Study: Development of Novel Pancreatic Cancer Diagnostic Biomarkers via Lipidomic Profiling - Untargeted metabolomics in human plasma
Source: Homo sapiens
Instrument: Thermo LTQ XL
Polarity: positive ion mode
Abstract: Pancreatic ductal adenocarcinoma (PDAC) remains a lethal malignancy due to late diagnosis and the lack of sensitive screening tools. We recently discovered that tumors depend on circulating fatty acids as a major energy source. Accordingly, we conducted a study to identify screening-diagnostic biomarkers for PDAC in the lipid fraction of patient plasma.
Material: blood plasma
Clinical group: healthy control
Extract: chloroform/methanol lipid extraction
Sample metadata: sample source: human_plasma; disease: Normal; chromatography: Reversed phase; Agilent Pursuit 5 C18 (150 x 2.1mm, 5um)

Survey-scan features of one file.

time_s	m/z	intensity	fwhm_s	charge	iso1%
103	61.064	1.5e7	146	-	-
106	376.258	3.9e7	13	1	21
106	398.240	9.4e6	22	-	-
109	393.285	1.7e7	16	1	22
109	399.244	2.0e6	16	-	-
110	79.075	4.9e6	154	-	-
110	121.122	5.1e7	152	1	7
122	143.067	1.3e6	61	-	-
122	145.017	1.2e6	67	-	-
123	317.171	8.4e5	2	-	-
127	316.247	1.2e6	9	-	-
139	260.236	3.5e6	8	-	-
139	121.085	2.7e6	115	-	-
142	83.046	6.5e5	7	-	-
152	199.168	1.0e6	43	-	-
156	245.174	6.8e5	2	-	-
160	302.143	1.0e6	30	-	-
173	288.289	3.0e6	10	-	-
177	259.190	2.2e7	7	1	15
177	281.171	9.3e6	7	1	13
177	185.117	1.9e6	7	-	-
177	276.216	1.8e6	6	-	-
179	260.236	3.6e6	6	-	-
181	279.158	1.7e7	82	-	-
181	205.085	4.1e6	72	-	-
181	149.023	2.2e6	23	-	-
181	302.143	1.3e6	10	-	-
182	301.140	8.3e6	22	-	-
183	280.161	3.0e6	52	-	-
187	393.310	2.8e7	6	1	25
187	415.292	1.5e6	4	-	-
188	288.289	2.8e6	9	-	-
191	290.283	4.0e6	8	-	-
199	199.169	7.2e7	5	1	13
199	287.221	5.1e7	6	1	18
199	111.116	1.6e7	5	-	-
200	309.202	2.4e7	8	1	17
200	304.247	2.4e7	6	1	18
204	149.023	1.8e6	24	-	-
205	104.115	1.1e6	47	-	-
206	302.143	1.1e6	20	-	-
206	281.171	1.0e6	22	-	-
210	143.067	7.0e5	3	-	-
212	468.307	2.4e6	5	-	-
217	143.067	7.3e5	12	-	-
220	494.323	2.4e6	5	-	-
226	568.338	1.0e6	3	-	-
227	544.338	1.7e6	5	-	-
227	482.322	8.1e5	2	-	-
230	520.338	1.1e7	5	1	27
232	316.320	1.3e6	11	-	-
236	288.267	1.2e6	5	-	-
236	214.252	1.1e6	7	-	-
239	518.320	1.1e6	12	-	-
242	496.338	2.5e7	6	1	27
247	522.353	9.5e6	5	1	29
247	230.247	4.1e6	15	1	15
247	544.335	8.1e5	2	-	-
252	343.319	2.8e6	13	-	-
252	316.320	2.2e6	8	-	-
252	318.315	1.2e6	8	-	-
253	480.343	1.3e6	3	-	-
253	325.309	4.0e6	14	1	21
253	256.262	3.9e6	4	-	-
253	365.302	1.3e6	12	-	-
254	205.085	1.6e6	23	-	-
255	510.354	1.3e6	7	-	-
255	149.023	9.7e5	20	-	-
258	482.359	1.2e6	3	-	-
259	282.278	2.7e6	4	-	-
261	279.158	9.7e6	24	1	17
261	228.231	6.0e6	4	-	-
261	524.369	3.3e6	3	-	-
261	121.085	1.7e6	43	-	-
261	104.114	8.8e5	16	-	-
264	301.140	3.3e6	20	-	-
264	281.171	5.5e5	2	-	-
264	284.294	7.6e5	2	-	-
265	283.273	8.4e5	2	-	-
266	546.351	5.1e6	4	1	28
267	524.368	1.6e7	5	1	27
271	298.309	5.6e6	4	1	19
273	143.067	6.2e5	7	-	-
274	242.247	1.0e6	3	-	-
275	270.278	5.5e6	4	1	18
280	413.265	6.2e6	8	1	24
280	284.294	5.3e6	3	-	-
280	325.309	8.0e5	3	-	-
281	391.283	3.0e7	6	1	26
281	149.023	2.0e6	10	-	-
284	473.316	2.4e6	3	-	-
284	371.315	4.2e6	5	-	-
285	310.309	6.2e6	3	-	-
285	332.291	1.8e6	2	-	-
285	424.340	1.7e6	11	-	-
285	510.390	1.6e6	2	-	-
286	312.325	3.8e6	4	-	-
287	298.309	1.9e6	4	-	-
288	256.262	2.8e7	4	1	18
289	199.168	5.8e5	18	-	-
291	336.325	2.4e6	4	-	-
292	244.262	5.1e5	5	-	-
292	311.304	1.5e6	4	-	-
296	104.114	5.0e5	11	-	-
296	209.051	3.7e5	6	-	-
296	325.309	3.4e5	3	-	-
298	326.340	1.1e7	4	1	23
302	270.278	1.8e6	4	-	-
303	298.309	8.6e6	4	1	20
304	320.291	7.8e5	3	-	-
305	352.356	9.2e5	3	-	-
305	312.325	9.6e5	4	-	-
305	340.356	5.6e5	2	-	-
306	244.262	4.8e5	5	-	-
307	301.140	2.2e6	8	-	-
307	195.035	4.5e5	17	-	-
308	280.161	8.8e5	8	-	-
310	338.341	3.5e7	5	1	24
310	435.358	1.2e7	5	-	-
310	360.322	7.3e6	5	1	21
310	675.674	2.0e6	5	1	46
310	457.340	2.0e6	5	-	-
310	323.234	1.0e6	4	-	-
312	436.362	3.1e6	5	-	-
316	340.356	5.5e6	4	1	22
317	391.283	1.1e6	6	-	-
317	284.294	2.5e7	4	1	19
317	407.384	1.9e6	12	-	-
317	280.161	1.1e6	30	-	-
317	149.023	8.0e5	27	-	-
319	366.321	9.4e5	4	-	-
320	205.085	1.3e6	30	-	-
320	673.526	4.8e5	2	-	-
322	298.309	7.6e5	4	-	-
324	302.143	5.6e5	23	-	-
324	340.320	4.3e5	4	-	-
324	195.035	5.0e5	22	-	-
329	372.292	4.7e5	9	-	-
333	308.293	9.6e5	4	-	-
335	209.051	3.9e5	11	-	-
335	301.140	3.3e6	30	-	-
337	400.341	1.2e6	17	-	-
337	429.371	1.1e6	4	-	-
337	281.171	7.5e5	27	-	-
338	143.067	9.1e5	34	-	-
338	83.046	5.3e5	54	-	-
340	340.356	1.2e6	4	-	-
341	366.371	9.9e5	4	-	-
343	195.035	3.7e5	33	-	-
344	675.541	3.6e6	5	1	38
346	242.283	4.4e6	15	1	18
346	209.051	4.0e5	33	-	-
350	701.556	2.5e6	6	1	40
353	442.352	1.8e6	5	1	26
355	258.278	2.5e7	25	1	18
355	281.171	4.1e5	12	-	-
356	259.189	8.3e5	26	-	-
356	426.356	6.9e5	15	-	-
356	280.161	5.2e5	11	-	-
356	378.356	3.8e5	11	-	-
359	730.536	5.9e5	5	-	-
360	689.558	9.4e5	5	-	-
362	690.561	3.9e5	3	-	-
362	185.092	3.7e5	20	-	-
364	756.552	4.1e5	4	-	-
369	780.552	6.0e5	5	1	47
370	104.115	2.9e5	11	-	-
370	143.045	2.3e5	10	-	-
373	782.567	3.8e5	5	-	-
373	756.551	2.4e5	4	-	-
376	663.451	1.9e5	4	-	-
378	703.572	2.3e6	5	1	41
383	806.566	5.0e5	6	1	46
385	121.090	2.5e5	9	-	-
385	259.202	2.4e5	10	-	-
385	732.552	1.7e5	3	-	-
386	729.588	1.4e5	3	-	-
386	301.140	1.3e5	10	-	-
386	143.050	1.3e5	4	-	-
388	782.567	7.2e5	6	1	46
388	379.352	1.8e6	7	1	24
388	143.045	1.2e5	5	-	-
390	121.085	2.0e5	7	-	-
396	758.566	7.5e5	11	1	45
398	760.573	9.3e4	7	-	-
404	258.278	3.5e6	15	-	-
404	83.046	7.6e5	15	-	-
404	259.272	6.1e5	8	-	-
404	143.066	4.3e5	14	-	-
404	259.189	3.8e5	7	-	-
404	143.049	2.6e5	12	-	-
404	494.564	2.1e5	9	-	-
404	185.092	3.9e5	14	-	-
404	209.051	2.4e5	13	-	-
404	272.293	2.2e5	12	-	-
404	195.035	1.9e5	11	-	-
405	157.083	1.8e5	4	-	-
406	121.085	3.2e5	9	-	-
413	279.158	1.6e6	10	1	17
413	259.201	5.2e5	10	-	-
